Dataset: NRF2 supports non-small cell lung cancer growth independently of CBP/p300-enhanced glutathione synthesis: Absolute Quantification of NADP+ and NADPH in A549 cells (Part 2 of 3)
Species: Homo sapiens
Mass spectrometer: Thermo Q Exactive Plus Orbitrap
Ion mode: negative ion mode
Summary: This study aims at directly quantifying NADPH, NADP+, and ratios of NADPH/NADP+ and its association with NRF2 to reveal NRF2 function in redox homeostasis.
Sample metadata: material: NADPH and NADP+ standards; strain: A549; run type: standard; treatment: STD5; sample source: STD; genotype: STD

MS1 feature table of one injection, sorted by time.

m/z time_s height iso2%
173.013 40 6.0e4 -
173.118 40 5.8e4 -
101.061 40 5.5e4 -
162.983 40 5.2e4 -
480.957 40 5.2e4 -
225.114 40 5.1e4 -
177.092 40 5.0e4 -
257.140 40 4.5e4 -
223.061 40 4.2e4 -
285.134 40 4.2e4 -
183.139 40 3.7e4 -
156.991 41 1.4e6 8
249.970 41 4.1e5 -
242.176 41 3.5e5 -
224.993 41 2.2e5 -
107.025 41 1.9e5 -
94.030 41 1.5e5 -
207.030 41 1.4e5 -
62.245 41 1.3e5 -
136.992 41 1.1e5 -
197.082 41 1.1e5 -
185.119 41 1.0e5 -
215.093 41 9.2e4 -
138.020 41 8.7e4 -
259.119 41 8.4e4 -
162.023 41 8.3e4 -
205.051 41 8.3e4 -
235.061 41 7.4e4 -
182.010 41 7.4e4 -
199.098 41 6.8e4 -
270.975 41 6.1e4 -
233.082 41 6.0e4 -
151.077 41 5.8e4 -
151.948 41 5.7e4 -
93.035 41 5.6e4 -
183.103 41 5.6e4 -
177.056 41 5.0e4 -
169.087 41 4.8e4 -
158.912 41 4.8e4 -
245.046 41 4.6e4 -
183.066 41 4.4e4 -
193.087 41 4.3e4 -
115.077 41 4.3e4 -
219.066 41 4.1e4 -
231.066 41 3.6e4 -
80.965 41 3.6e5 -
199.007 41 1.7e5 -
133.992 41 1.4e5 -
171.103 41 1.4e5 -
86.000 41 1.4e5 -
135.046 41 1.4e5 -
129.056 41 1.3e5 -
184.010 41 7.4e4 -
156.050 41 6.8e4 -
195.030 41 6.0e4 -
213.016 41 6.0e4 -
219.030 41 5.5e4 -
181.014 41 5.0e4 -
210.008 41 4.9e4 -
169.015 41 4.7e4 -
147.046 41 4.6e4 -
169.051 41 4.1e4 -
241.108 41 4.1e4 -
159.103 41 3.9e4 -
87.045 41 3.8e4 -
167.072 41 3.2e4 -
79.958 41 3.2e4 -
132.982 41 1.1e6 -
314.980 41 2.4e5 -
332.982 41 2.0e5 -
179.035 41 1.8e5 -
165.020 41 1.7e5 -
219.999 41 1.6e5 -
90.972 41 1.3e5 -
193.014 41 1.3e5 -
187.061 41 8.8e4 -
149.025 41 7.8e4 -
192.959 41 7.6e4 -
149.061 41 7.4e4 -
155.036 41 7.4e4 -
193.051 41 7.3e4 -
163.040 41 7.0e4 -
396.983 41 7.0e4 -
142.975 41 6.7e4 -
233.045 41 6.5e4 -
209.046 41 6.4e4 -
143.072 41 6.1e4 -
264.946 41 5.7e4 -
407.281 41 5.6e4 -
165.056 41 5.6e4 -
485.313 41 5.4e4 -
162.020 41 5.4e4 -
460.988 41 5.2e4 -
185.082 41 5.1e4 -
441.018 41 4.9e4 -
202.978 41 4.7e4 -
160.912 41 4.6e4 -
205.014 41 4.4e4 -
472.970 41 4.2e4 -
482.973 41 3.5e4 -
